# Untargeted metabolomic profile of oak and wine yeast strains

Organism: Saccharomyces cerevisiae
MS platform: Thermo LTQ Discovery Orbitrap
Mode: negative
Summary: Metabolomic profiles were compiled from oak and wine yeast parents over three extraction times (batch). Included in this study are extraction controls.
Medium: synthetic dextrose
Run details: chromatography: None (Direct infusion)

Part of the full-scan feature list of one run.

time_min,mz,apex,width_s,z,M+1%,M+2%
0.02,655.884,3.5e5,3,-,-,-
0.03,163.971,9.5e4,2,-,-,-
0.05,656.162,2.7e5,3,-,-,-
0.06,656.085,3.5e5,7,-,-,-
0.06,655.559,8.1e4,4,-,-,-
0.06,163.935,4.9e4,7,-,-,-
0.07,164.087,1.5e5,5,-,-,-
0.08,96.960,4.7e6,1,-,-,-
0.08,338.988,1.1e5,3,-,-,-
0.08,656.733,1.1e5,3,-,-,-
0.08,164.126,8.7e4,4,-,-,-
0.08,326.591,7.6e4,3,-,-,-
0.08,72.945,5.0e4,3,-,-,-
0.08,72.941,4.8e4,7,-,-,-
0.08,72.950,3.9e4,4,-,-,-
0.09,656.414,5.0e5,4,-,-,-
0.09,326.576,2.0e5,5,-,-,-
0.09,164.121,1.1e5,2,-,-,-
0.09,164.077,9.3e4,5,-,-,-
0.09,164.113,6.9e4,6,-,-,-
0.09,72.930,6.2e4,4,-,-,-
0.09,72.922,6.0e4,4,-,-,-
0.09,216.919,5.4e4,12,-,-,-
0.09,679.517,5.2e4,3,-,-,-
0.09,72.938,5.1e4,4,-,-,-
0.09,72.944,4.1e4,3,-,-,-
0.09,314.875,4.0e4,6,-,-,-
0.09,72.964,4.0e4,6,-,-,-
0.09,72.954,3.8e4,8,-,-,-
0.09,72.960,3.1e4,6,-,-,-
0.10,72.911,7.3e4,6,-,-,-
0.10,196.416,4.5e4,3,-,-,-
0.10,164.106,3.4e4,5,-,-,-
0.10,314.864,7.6e4,5,-,-,-
0.10,164.061,4.9e4,3,-,-,-
0.11,656.202,3.7e5,5,-,-,-
0.11,164.130,8.8e4,5,-,-,-
0.11,326.561,7.2e4,3,-,-,-
0.11,332.848,3.7e4,5,-,-,-
0.11,164.165,3.4e4,4,-,-,-
0.12,253.217,1.0e5,8,-,-,-
0.12,259.022,9.6e4,12,-,-,-
0.13,96.960,1.0e7,3,-,-,-
0.13,655.992,4.1e5,6,-,-,-
0.13,326.582,2.0e5,8,-,-,-
0.13,655.776,1.6e5,6,-,-,-
0.13,163.959,6.3e4,4,-,-,-
0.13,195.927,4.1e4,5,-,-,-
0.14,656.706,3.9e5,3,-,-,-
0.14,656.856,2.0e5,1,-,-,-
0.14,656.601,1.4e5,4,-,-,-
0.14,97.960,9.6e4,6,-,-,-
0.14,164.148,3.8e4,10,-,-,-
0.14,419.490,3.5e4,10,-,-,-
0.14,196.366,2.8e4,3,-,-,-
0.14,96.960,1.1e7,5,-,-,-
0.14,466.773,9.7e4,5,-,-,-
0.14,72.914,7.1e4,9,-,-,-
0.14,488.755,5.7e4,6,-,-,-
0.14,130.088,4.8e4,13,-,-,-
0.14,72.950,4.1e4,5,-,-,-
0.14,81.953,4.0e4,8,-,-,-
0.15,227.202,1.0e6,8,1,14,-
0.15,368.807,4.5e5,7,-,-,-
0.15,330.850,2.8e5,6,-,-,-
0.15,352.833,1.2e5,6,-,-,-
0.15,325.184,8.6e4,7,-,-,-
0.15,163.993,7.9e4,9,-,-,-
0.15,265.147,5.0e4,5,-,-,-
0.15,163.953,4.9e4,3,-,-,-
0.15,428.818,4.2e4,4,-,-,-
0.15,321.171,3.1e4,4,-,-,-
0.16,194.928,2.7e6,6,-,-,-
0.16,232.883,2.5e6,9,-,-,-
0.16,79.958,1.2e6,7,-,-,-
0.16,89.025,4.6e5,12,-,-,-
0.16,98.956,4.4e5,9,-,-,-
0.16,216.909,3.6e5,9,-,-,-
0.16,196.923,2.1e5,5,-,-,-
0.16,91.040,1.9e5,9,-,-,-
0.16,119.035,1.3e5,12,-,-,-
0.16,234.878,1.2e5,8,-,-,-
0.16,87.009,1.1e5,10,-,-,-
0.16,311.168,1.0e5,9,-,-,-
0.16,271.228,9.4e4,9,-,-,-
0.16,370.803,8.8e4,7,-,-,-
0.16,299.259,7.9e4,5,-,-,-
0.16,196.932,4.7e4,4,-,-,-
0.16,199.170,4.5e4,10,-,-,-
0.16,215.033,3.9e4,7,-,-,-
0.16,782.565,2.9e4,4,-,-,-
0.17,656.230,4.1e5,3,-,-,-
0.17,656.584,2.4e5,2,-,-,-
0.17,656.616,2.2e5,3,-,-,-
0.17,281.248,1.2e5,7,-,-,-
0.17,656.559,1.0e5,3,-,-,-
0.17,171.139,9.9e4,9,-,-,-
0.17,504.729,9.4e4,7,-,-,-
0.17,102.056,9.4e4,11,-,-,-
0.17,234.883,9.3e4,8,-,-,-
0.17,98.965,9.1e4,8,-,-,-
0.17,164.092,7.4e4,4,-,-,-
0.17,233.883,6.2e4,3,-,-,-
0.17,297.153,6.0e4,7,-,-,-
0.17,164.132,5.4e4,2,-,-,-
0.17,785.657,5.1e4,18,-,-,-
0.17,485.921,4.1e4,5,-,-,-
0.17,116.072,4.0e4,12,-,-,-
0.17,178.963,3.9e4,10,-,-,-
0.17,87.296,3.4e4,13,-,-,-
0.17,218.905,3.1e4,5,-,-,-
0.17,269.212,2.7e4,4,-,-,-
0.18,656.263,3.2e5,4,-,-,-
0.18,164.027,9.2e4,9,-,-,-
0.18,72.905,7.1e4,6,-,-,-
0.18,72.899,6.9e4,12,-,-,-
0.18,72.879,5.5e4,16,-,-,-
0.18,679.503,5.2e4,7,-,-,-
0.18,159.030,3.2e4,2,-,-,-
0.18,656.216,3.7e5,3,-,-,-
0.18,113.025,3.7e5,8,-,-,-
0.18,163.985,1.0e5,4,-,-,-
0.18,88.041,5.0e4,9,-,-,-
0.19,163.968,8.0e4,8,-,-,-
0.19,163.944,7.0e4,4,-,-,-
0.19,72.912,3.7e4,5,-,-,-
0.19,81.647,3.0e4,12,-,-,-
0.20,656.053,3.9e5,3,-,-,-
0.20,72.882,6.1e4,12,-,-,-
0.20,404.044,4.1e4,8,-,-,-
0.20,390.788,3.3e4,2,-,-,-
0.20,357.000,3.2e4,3,-,-,-
0.20,383.114,3.0e4,5,-,-,-
0.21,277.023,7.3e5,4,-,-,-
0.21,194.937,6.5e5,6,-,-,-
0.21,96.970,5.9e5,9,-,-,-
0.21,146.046,3.9e5,8,-,-,-
0.21,71.014,2.6e5,13,-,-,-
0.21,450.902,1.6e5,8,-,-,-
0.21,224.948,1.4e5,11,-,-,-
0.21,78.959,1.3e5,13,-,-,-
0.21,206.937,1.1e5,10,-,-,-
0.21,143.035,1.1e5,16,-,-,-
0.21,306.076,1.0e5,12,-,-,-
0.21,272.056,7.3e4,4,-,-,-
0.21,72.929,6.9e4,6,-,-,-
0.21,406.763,6.3e4,5,-,-,-
0.21,308.795,6.0e4,6,-,-,-
0.21,72.920,5.8e4,11,-,-,-
0.21,397.075,5.5e4,8,-,-,-
0.21,281.969,4.0e4,6,-,-,-
0.21,118.051,3.9e4,15,-,-,-
0.21,254.865,3.5e4,5,-,-,-
0.21,452.899,3.5e4,4,-,-,-
0.21,319.924,3.1e4,2,-,-,-
0.21,571.288,2.6e4,2,-,-,-
0.22,232.893,3.2e5,8,-,-,-
0.22,495.042,1.7e5,11,-,-,-
0.22,59.014,1.6e5,12,-,-,-
0.22,656.698,1.5e5,5,-,-,-
0.22,656.821,8.9e4,5,-,-,-
0.22,164.008,7.0e4,3,-,-,-
0.22,280.985,6.0e4,10,-,-,-
0.22,131.035,4.5e4,10,-,-,-
0.22,280.994,3.4e4,6,-,-,-
0.22,184.986,2.9e4,2,-,-,-
0.22,656.030,4.4e5,6,-,-,-
0.22,655.991,3.6e5,6,3,105,-
0.22,314.979,2.1e5,11,-,-,-
0.22,134.916,1.9e5,11,-,-,-
0.22,270.839,1.5e5,9,-,-,-
0.22,132.030,1.0e5,5,-,-,-
0.22,254.958,9.5e4,10,-,-,-
0.22,72.874,9.4e4,2,-,-,-
0.22,127.052,4.0e4,15,-,-,-
0.22,72.866,3.4e4,7,-,-,-
0.22,199.001,2.5e4,3,-,-,-
0.22,72.843,2.2e4,3,-,-,-
0.23,655.590,2.2e5,2,-,-,-
0.23,326.600,1.8e5,2,-,-,-
0.23,655.474,1.3e5,2,-,-,-
0.23,163.938,7.8e4,4,-,-,-
0.23,163.928,6.7e4,3,-,-,-
0.23,72.861,6.4e4,3,-,-,-
0.23,184.002,6.0e4,10,-,-,-
0.23,679.471,5.2e4,8,-,-,-
0.23,163.971,5.1e4,3,-,-,-
0.23,485.870,4.3e4,3,-,-,-
0.23,154.062,4.2e4,6,-,-,-
0.23,183.018,3.7e4,6,-,-,-
0.24,655.933,3.1e5,2,-,-,-
0.24,699.653,3.6e4,3,-,-,-
0.25,656.398,4.2e5,4,-,-,-
0.25,277.033,3.7e5,7,-,-,-
0.25,656.379,3.5e5,4,-,-,-
0.25,656.340,2.9e5,3,-,-,-
0.25,232.902,5.3e4,9,-,-,-
0.25,169.027,3.0e4,3,-,-,-
0.25,326.622,2.7e4,4,-,-,-
0.26,179.056,4.9e5,15,-,-,-
